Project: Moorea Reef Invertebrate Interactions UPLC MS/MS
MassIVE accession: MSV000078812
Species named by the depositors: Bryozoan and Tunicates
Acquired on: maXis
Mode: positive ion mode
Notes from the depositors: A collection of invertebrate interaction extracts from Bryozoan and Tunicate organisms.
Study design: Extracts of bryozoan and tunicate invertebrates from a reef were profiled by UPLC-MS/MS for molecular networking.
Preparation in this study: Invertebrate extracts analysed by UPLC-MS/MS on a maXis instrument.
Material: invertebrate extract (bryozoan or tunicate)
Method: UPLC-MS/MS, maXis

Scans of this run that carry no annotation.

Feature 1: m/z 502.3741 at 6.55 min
strong (>30%): 200.200 502.375
medium (5-30%): 104.107 138.020 184.080 200.923 201.204 217.124 231.060 231.126 236.142 251.082 300.278 313.275 314.378 336.353 389.180 433.185

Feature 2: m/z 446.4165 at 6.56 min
strong (>30%): 384.381 446.417
medium (5-30%): 109.103 128.963 146.120 199.025 200.196 267.071 281.865 284.289 289.134 299.844 340.354 385.386 398.260 420.178 428.409 444.394

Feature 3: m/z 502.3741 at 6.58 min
strong (>30%): 200.200 502.370
medium (5-30%): 145.102 171.074 221.084 275.058 285.318 300.347 321.096 323.317 331.236 424.860 425.815 445.259 483.395 485.197 499.375 500.394

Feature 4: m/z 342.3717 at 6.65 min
strong (>30%): 342.369
medium (5-30%): 113.058 117.865 135.115 153.055 156.171 157.012 162.931 174.184 174.908 201.979 230.249 231.241 258.279 268.291 284.307 286.306 340.348

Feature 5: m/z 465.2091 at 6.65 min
strong (>30%): 154.941 210.958 312.128 383.158 385.293 399.038 401.163 419.176 419.189 427.384 435.146 437.183 444.267 463.299
medium (5-30%): 136.930 219.127 224.060 282.282

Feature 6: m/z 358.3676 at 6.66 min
strong (>30%): 358.366
medium (5-30%): 75.066 97.964 106.088 184.072 189.013 197.062 206.021 299.169 303.305 310.300 314.336 338.337 340.353 341.358 342.358 342.803 356.353

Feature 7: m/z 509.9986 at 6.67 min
strong (>30%): 104.105 144.079 301.142 314.286 353.304 355.303 371.157 373.342 392.880 403.265 409.266 418.744 435.178 435.274 469.319 489.213 507.331 508.330

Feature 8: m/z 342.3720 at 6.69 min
strong (>30%): 342.370
medium (5-30%): 135.057 156.174 157.124 174.186 175.187 202.215 203.216 212.237 230.245 231.249 267.916 286.306 292.924 299.369 312.912 324.358
weak (<5%): 129.073

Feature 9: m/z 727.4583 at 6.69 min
strong (>30%): 583.503 727.462
medium (5-30%): 104.105 189.122 293.247 301.137 335.139 369.253 371.182 381.126 397.296 398.264 447.277 525.787 590.367 638.401 672.283 718.517

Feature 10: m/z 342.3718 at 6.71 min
strong (>30%): 342.372
medium (5-30%): 174.186 212.234 230.246 231.251
weak (<5%): 145.109 153.082 156.174 175.188 189.971 202.218 208.929 226.243 232.259 286.308 298.343 306.141 324.363

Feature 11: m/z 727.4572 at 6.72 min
strong (>30%): 727.460
medium (5-30%): 128.155 134.999 146.989 173.014 184.071 281.724 301.157 372.283 388.179 521.241 571.294 583.484 583.529 610.750 616.787 687.651 693.436

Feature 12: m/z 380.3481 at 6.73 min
strong (>30%): 104.101 111.046 207.176 233.086 239.133 267.910 272.888 276.147 277.193 297.071 300.854 309.170 310.227 316.940 331.153 332.216 339.164 341.237

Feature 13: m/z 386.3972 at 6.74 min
strong (>30%): 156.169 157.177 324.328 324.357 386.395
medium (5-30%): 73.005 102.091 104.103 136.926 142.097 156.139 167.109 188.027 197.999 212.230 223.062 303.184 325.332

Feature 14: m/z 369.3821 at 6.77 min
strong (>30%): 324.326 325.329
medium (5-30%): 121.100 138.111 148.115 151.154 183.190 198.245 205.816 223.150 230.247 280.887 284.137 299.899 312.323 313.205 336.868 349.264

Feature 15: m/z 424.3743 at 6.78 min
strong (>30%): 424.373
medium (5-30%): 121.067 123.011 149.044 171.019 184.073 246.149 247.178 251.142 274.184 294.253 294.904 306.827 324.323 341.185 359.197 390.256 392.293

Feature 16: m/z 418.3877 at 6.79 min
strong (>30%): 104.068 124.998 139.071 156.044 204.983 211.076 245.132 247.148 256.150 263.162 264.199 267.152 284.291 313.323 326.340 348.832 370.365 401.295

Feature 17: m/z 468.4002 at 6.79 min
strong (>30%): 468.400
medium (5-30%): 102.073 142.052 162.026 173.114 178.018 194.993 244.224 294.314 308.900 346.877 350.651 369.984 394.822 403.185 407.201 420.183 466.390

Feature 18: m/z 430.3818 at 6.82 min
strong (>30%): 98.096 123.111 156.156 174.146 184.083 198.971 246.152 252.151 255.164 256.262 257.266 258.266 272.166 297.279 298.283 341.180 341.233 428.269

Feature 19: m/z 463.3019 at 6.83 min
strong (>30%): 463.302
medium (5-30%): 175.153 184.072 199.985 246.161 275.064 294.322 312.341 337.158 341.181 342.840 348.936 365.263 368.909 370.876 408.394 415.004 419.172

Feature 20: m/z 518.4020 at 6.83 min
strong (>30%): 104.107 518.404
medium (5-30%): 132.106 200.199 277.835 293.172 341.170 344.164 344.234 348.131 350.320 370.225 375.294 388.340 396.044 405.277 435.241 469.725

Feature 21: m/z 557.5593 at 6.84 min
strong (>30%): 256.262 284.292
medium (5-30%): 120.968 136.057 144.088 147.001 148.006 184.072 245.005 279.100 312.323 327.904 348.695 361.206 377.238 402.180 442.382 523.838

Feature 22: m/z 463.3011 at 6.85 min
strong (>30%): 463.303
medium (5-30%): 165.158 170.092 190.957 219.168 220.950 228.229 280.984 287.233 322.006 333.953 337.159 344.300 399.762 410.863 422.195 432.904 461.143

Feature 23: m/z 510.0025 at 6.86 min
strong (>30%): 507.327 508.335
medium (5-30%): 104.108 315.292 365.335 365.780 383.207 403.257 406.387 409.291 430.746 448.852 449.379 465.415 478.312 480.219 507.377 508.434

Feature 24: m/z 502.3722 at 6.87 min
strong (>30%): 200.200 502.372
medium (5-30%): 201.206 484.371
weak (<5%): 127.077 155.012 206.144 243.091 313.222 351.113 362.671 382.106 382.849 387.001 397.697 404.836 437.984 461.780

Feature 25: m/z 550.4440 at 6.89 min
strong (>30%): 115.964 219.174 256.264 341.176 547.398 550.447
medium (5-30%): 132.105 184.075 209.084 221.015 270.279 278.904 290.058 312.139 395.269 409.299 411.479 548.233

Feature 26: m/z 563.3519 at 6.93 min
strong (>30%): 293.172
medium (5-30%): 137.097 181.043 254.888 271.169 280.201 294.173 415.321 561.345 561.400
weak (<5%): 125.058 184.077 186.180 237.223 288.931 376.193 423.783 523.229

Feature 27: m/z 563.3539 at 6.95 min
strong (>30%): 293.174 561.392
medium (5-30%): 141.056 156.037 187.104 214.984 243.178 293.132 293.211 294.174 296.167 321.208 370.888 383.885 409.275 434.292 442.492 480.364

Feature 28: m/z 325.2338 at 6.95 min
strong (>30%): 186.223
medium (5-30%): 111.861 136.927 145.104 145.163 166.986 169.216 173.010 188.917 198.955 198.974 230.084 236.959 245.890 246.983 247.146 247.978 260.068

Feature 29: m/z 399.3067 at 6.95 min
strong (>30%): 124.997 341.178 379.316 399.308
medium (5-30%): 90.928 127.028 139.039 158.101 158.932 165.026 193.049 216.978 222.025 264.264 308.199 328.145 342.179 361.211

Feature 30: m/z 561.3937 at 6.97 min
strong (>30%): 102.090 256.263 258.035 265.141 270.280 284.292 285.293 377.857 380.110 419.180 451.478 561.395
medium (5-30%): 179.124 293.104 294.147 302.869 337.098 518.281

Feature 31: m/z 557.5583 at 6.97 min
strong (>30%): 256.264 284.291 285.296
medium (5-30%): 137.092 158.975 231.096 257.269 289.134 312.325 357.196 389.760 403.281 424.323 446.824 448.288 451.275 524.246 555.451

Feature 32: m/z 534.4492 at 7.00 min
strong (>30%): 219.174 228.229 256.262 257.267 474.304 531.394 534.451
medium (5-30%): 155.017 205.089 230.238 330.828 387.306 392.880 409.790 464.343 471.196 473.295 532.393

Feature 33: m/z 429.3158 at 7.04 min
strong (>30%): 429.318
medium (5-30%): 144.119 150.031 157.127 163.015 179.113 180.166 184.050 223.078 245.049 255.151 256.293 265.150 283.319 298.135 341.180 368.390 387.169

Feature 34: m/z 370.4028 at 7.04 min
strong (>30%): 230.244 352.393 370.402
medium (5-30%): 109.103 137.027 145.141 162.942 172.947 174.192 184.069 202.219 209.024 212.915 230.057 256.299 268.262 314.339 341.082

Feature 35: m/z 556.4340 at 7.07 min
strong (>30%): 256.263 553.398 556.430
medium (5-30%): 59.079 95.082 220.936 226.951 228.145 257.262 284.293 285.291 303.125 376.038 395.269 406.146 409.289 553.850 554.381

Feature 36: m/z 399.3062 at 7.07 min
strong (>30%): 341.178 399.303
medium (5-30%): 104.107 147.115 165.027 179.180 180.959 184.075 185.131 224.128 242.914 258.280 296.057 301.199 326.882 334.146 347.114 372.171

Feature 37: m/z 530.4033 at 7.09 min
strong (>30%): 228.230 256.261 530.404
medium (5-30%): 61.015 161.109 173.124 219.176 229.236 230.243 250.112 257.262 259.170 281.214 295.171 341.179 433.933 459.317 473.303

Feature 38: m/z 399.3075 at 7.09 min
strong (>30%): 104.112 173.132 222.031 341.180 399.308
medium (5-30%): 100.110 121.100 138.097 162.943 214.209 238.032 251.110 270.135 283.791 287.152 299.152 330.028 393.231

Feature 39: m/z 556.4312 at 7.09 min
strong (>30%): 211.154 220.939 256.265 284.298 421.211 465.823 504.348 530.858 553.390 554.393
medium (5-30%): 116.906 119.088 140.959 168.007 180.912 270.269 359.187 468.299

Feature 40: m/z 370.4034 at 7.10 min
strong (>30%): 200.103 202.223 230.247 258.274 258.300 294.843 370.404
medium (5-30%): 136.111 205.055 215.010 269.145 297.030 326.346 352.385 357.873 366.061 368.348 368.414

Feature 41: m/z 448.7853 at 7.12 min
strong (>30%): 77.955 147.119 194.114 215.197 239.067 308.048 312.167 317.205 323.213 341.177 342.189 366.678 402.759 403.279 404.256 420.297 446.326 446.408

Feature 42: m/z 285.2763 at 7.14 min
strong (>30%): 105.067 111.027 117.069 126.933 131.086 149.010 174.128 181.062 183.080 195.013 206.987 207.102 228.094 271.156
medium (5-30%): 173.085 220.868 279.000

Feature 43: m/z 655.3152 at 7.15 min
strong (>30%): 119.081 239.039 259.167 259.192 275.153 313.119 323.183 324.197 369.177 375.251 494.348 527.281 543.188 545.190 562.770 599.256 600.253 655.317

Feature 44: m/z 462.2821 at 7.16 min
strong (>30%): 104.111 116.047 125.134 144.072 170.019 208.136 261.159 284.292 304.210 326.062 337.156 341.185 355.337 368.955 391.781 400.247 402.262 419.217

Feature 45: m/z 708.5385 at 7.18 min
strong (>30%): 184.072 708.536
medium (5-30%): 124.998 142.923 146.936 185.078 222.989 263.265 282.099 287.172 291.829 373.239 376.181 393.093 398.391 460.264 460.396 474.293

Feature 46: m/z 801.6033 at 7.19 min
strong (>30%): 184.073 196.073 327.238 379.207 666.285 742.525 749.544
medium (5-30%): 208.002 313.177 356.152 519.337 574.671 584.444 618.567 621.499 622.243 624.801 758.469

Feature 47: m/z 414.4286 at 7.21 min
strong (>30%): 184.071 296.263 383.256 395.293 395.776 412.297 414.427
medium (5-30%): 105.069 172.118 257.891 267.161 275.942 297.843 316.108 341.189 360.870 404.267 407.298

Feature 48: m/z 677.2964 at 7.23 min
strong (>30%): 184.074 677.292
medium (5-30%): 149.058 185.081 275.279 299.262 322.277 335.157 342.156 359.244 359.342 362.936 372.283 402.758 451.532 473.357 529.498 602.404

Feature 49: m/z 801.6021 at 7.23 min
strong (>30%): 184.074 741.472 743.546 801.606
medium (5-30%): 155.813 334.262 403.185 472.142 599.167 605.483 609.852 620.726 628.734 640.796 645.891 730.540 742.528 798.617

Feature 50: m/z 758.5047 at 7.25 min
strong (>30%): 164.006 184.071 186.075 350.138 715.468 716.470 754.524 758.508
medium (5-30%): 124.998 146.982 176.990 185.077 234.138 242.917 303.163 519.323 549.478 617.486

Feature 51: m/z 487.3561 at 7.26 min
strong (>30%): 130.999 148.014 177.088 191.017 193.134 253.157 256.264 257.256 290.041 346.311 350.897 367.194 377.289 388.877 406.884 411.850 480.172 487.355

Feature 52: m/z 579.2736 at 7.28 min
strong (>30%): 579.269
medium (5-30%): 115.100 165.007 177.091 177.160 209.116 210.110 233.272 272.307 285.301 296.362 302.201 303.213 384.244 445.185 450.312 463.316 561.271

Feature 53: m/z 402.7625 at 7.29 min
strong (>30%): 341.176 342.176 401.261
medium (5-30%): 104.104 184.069 222.096 269.802 275.332 283.262 287.681 288.053 313.307 343.182 359.185 363.178 380.246 380.273 400.311

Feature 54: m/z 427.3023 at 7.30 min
strong (>30%): 145.096 147.134 157.105 161.131 167.106 184.072 207.065 214.841 218.083 241.113 256.259 270.960 286.182 298.265 336.028 368.383 410.337 427.305

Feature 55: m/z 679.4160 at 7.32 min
strong (>30%): 184.074 679.417
medium (5-30%): 175.912 226.951 271.975 326.206 329.209 426.107 451.313 460.277 467.271 500.857 551.288 589.107 614.399 622.412 623.151 637.317

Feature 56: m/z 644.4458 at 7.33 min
strong (>30%): 155.003 202.083 225.118 226.945 284.290 315.165 317.170 349.267 363.243 369.877 371.784 447.291 481.423 506.870 592.346 601.379 641.607 642.412

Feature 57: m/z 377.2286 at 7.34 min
strong (>30%): 121.049 124.998 130.070 157.102 159.063 172.111 172.970 184.073 185.072 213.003 217.188 249.163 271.081 275.150 309.170 315.186 337.200 337.288

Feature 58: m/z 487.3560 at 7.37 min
strong (>30%): 487.359
medium (5-30%): 97.023 120.043 158.965 177.087 184.085 234.930 256.264 284.301 300.282 309.362 322.316 334.990 353.263 365.251 377.223 484.345 485.341

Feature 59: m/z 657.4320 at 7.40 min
strong (>30%): 259.170 323.184 415.177
medium (5-30%): 118.154 184.077 267.124 292.152 311.338 324.191 353.260 388.085 402.766 416.171 433.188 527.295 529.305 579.295 655.311

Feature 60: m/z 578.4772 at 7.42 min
strong (>30%): 284.295 576.352 578.474
medium (5-30%): 97.958 169.014 184.074 217.153 266.801 273.260 277.173 302.297 324.208 374.859 383.164 413.770 494.184 559.385 576.414
